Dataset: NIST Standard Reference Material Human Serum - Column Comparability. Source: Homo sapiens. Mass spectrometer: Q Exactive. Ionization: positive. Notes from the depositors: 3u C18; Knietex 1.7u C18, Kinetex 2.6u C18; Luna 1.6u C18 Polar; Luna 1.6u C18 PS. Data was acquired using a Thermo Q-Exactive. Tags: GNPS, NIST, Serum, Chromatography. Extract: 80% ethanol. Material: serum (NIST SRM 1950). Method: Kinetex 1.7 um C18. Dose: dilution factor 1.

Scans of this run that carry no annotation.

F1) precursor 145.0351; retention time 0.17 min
strong (>30%): 84.960 122.019
medium (5-30%): 97.008 102.970 120.981 121.966

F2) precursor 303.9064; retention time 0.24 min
strong (>30%): 120.003 124.094
medium (5-30%): 74.097 80.948 82.945 98.919 142.105 143.031 177.025 177.060 184.058
weak (<5%): 135.923 203.051 232.155

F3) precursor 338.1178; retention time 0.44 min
strong (>30%): 218.076
medium (5-30%): 62.982 174.086 176.066
weak (<5%): 219.080 338.118

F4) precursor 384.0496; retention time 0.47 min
strong (>30%): 129.959 246.042 264.008
medium (5-30%): 147.969 189.069 208.028 210.945 228.031 258.041 288.052 300.052
weak (<5%): 128.107 174.112 200.037 226.039 247.044

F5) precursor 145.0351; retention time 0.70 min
strong (>30%): 84.960 102.970 122.019
medium (5-30%): 97.008 100.112 120.981 121.966
weak (<5%): 83.085 101.023

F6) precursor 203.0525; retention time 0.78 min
strong (>30%): 56.965 84.960 163.034 181.045 203.052
medium (5-30%): 85.028 102.970 107.950 120.981 125.961 128.951 130.967 132.969 139.982 147.033 148.977 161.039 165.043 193.038
weak (<5%): 129.022 175.028 179.048

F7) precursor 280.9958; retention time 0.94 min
strong (>30%): 253.002 271.012
medium (5-30%): 84.960 141.895 174.969 181.072 197.996 266.980 268.996 280.996

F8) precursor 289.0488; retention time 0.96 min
strong (>30%): 261.054 279.065
medium (5-30%): 56.965 84.960 192.033 215.049 217.065 235.076 243.043 262.059
weak (<5%): 233.060

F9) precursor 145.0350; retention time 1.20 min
strong (>30%): 84.960 102.970 122.019
medium (5-30%): 97.007 120.981 121.966

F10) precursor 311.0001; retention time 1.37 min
strong (>30%): 196.028 224.023 287.985 305.994
medium (5-30%): 178.018 180.033 198.044 206.013 242.034
weak (<5%): 288.930 303.896

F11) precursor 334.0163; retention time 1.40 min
strong (>30%): 224.023 242.034 287.984 305.995
medium (5-30%): 178.018 180.033 196.028 198.043 206.012 310.999
weak (<5%): 284.053 288.992

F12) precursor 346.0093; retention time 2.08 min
strong (>30%): 112.099 302.018
medium (5-30%): 70.065 158.014 162.009 167.132 172.029 212.022 217.028 251.965 295.352

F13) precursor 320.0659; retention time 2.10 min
strong (>30%): 84.960 297.050
medium (5-30%): 102.970 120.981 168.123 315.060

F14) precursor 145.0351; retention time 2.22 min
strong (>30%): 84.960 102.970 122.019
medium (5-30%): 97.008 120.981 121.966
weak (<5%): 56.965

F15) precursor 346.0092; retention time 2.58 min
strong (>30%): 112.099 302.019
medium (5-30%): 121.857 162.009 204.855 217.027 243.006

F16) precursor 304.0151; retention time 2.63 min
strong (>30%): 181.017 199.027 262.989 281.000
medium (5-30%): 163.006 184.004 201.043 208.883 215.901 217.038 226.894 244.980 253.881 286.005 299.011 304.016

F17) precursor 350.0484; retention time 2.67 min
strong (>30%): 181.017 199.027 262.990 280.999
medium (5-30%): 217.038 244.979 286.005 304.016
weak (<5%): 308.967 322.321

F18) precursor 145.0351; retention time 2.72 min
strong (>30%): 84.960 102.970 122.019
medium (5-30%): 97.008 120.981 121.966
weak (<5%): 56.965

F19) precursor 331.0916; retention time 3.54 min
strong (>30%): 331.092
medium (5-30%): 270.076 308.900
weak (<5%): 64.965 77.979 79.101 106.130 169.903 254.081 258.150 266.869

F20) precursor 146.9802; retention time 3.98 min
strong (>30%): 123.964 124.015
medium (5-30%): 64.928 84.044 84.960 88.953 97.008 105.954 122.019 142.025

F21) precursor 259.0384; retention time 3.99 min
strong (>30%): 213.007
medium (5-30%): 168.057 169.017 187.027 194.996 231.017

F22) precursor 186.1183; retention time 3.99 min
strong (>30%): 55.935 84.960 90.948 105.935 123.945 128.951 146.961 163.940 181.951
medium (5-30%): 72.937 102.970 108.958 113.964 116.997 118.943 119.975 120.981 123.117 125.961 131.974 135.007 135.945 136.953 143.997 153.956 159.969 162.007 163.003

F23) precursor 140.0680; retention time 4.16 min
strong (>30%): 56.965 74.097 140.068
medium (5-30%): 111.968 114.089 116.965 116.972
weak (<5%): 116.002 129.979

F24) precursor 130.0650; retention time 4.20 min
strong (>30%): 87.004
medium (5-30%): 77.999 96.009 113.964 130.065
weak (<5%): 86.006

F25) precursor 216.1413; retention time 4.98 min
strong (>30%): 151.938 216.141
medium (5-30%): 92.053 133.927 157.026 176.147
weak (<5%): 101.104

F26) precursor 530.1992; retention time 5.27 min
strong (>30%): 172.943 190.953 443.141
medium (5-30%): 154.932 195.959 213.969 327.162 345.173 363.184 407.119 425.130 444.144
weak (<5%): 466.155

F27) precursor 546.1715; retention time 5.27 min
strong (>30%): 113.964 131.974 211.931 234.947 343.135 423.092 441.103
medium (5-30%): 154.990 193.920 229.941 253.195 344.138 361.146 459.111 464.118
weak (<5%): 384.164

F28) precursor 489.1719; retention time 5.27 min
strong (>30%): 443.141
medium (5-30%): 172.942 190.953 195.959 213.969 327.162 345.174 363.185 407.121 425.129 444.144

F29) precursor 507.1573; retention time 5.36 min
strong (>30%): 113.964 131.974 211.932 345.151
medium (5-30%): 229.942 321.175 443.136
weak (<5%): 66.964 154.990

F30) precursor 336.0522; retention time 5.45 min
strong (>30%): 209.026 253.016 269.047
medium (5-30%): 185.025 227.036 251.036 267.031
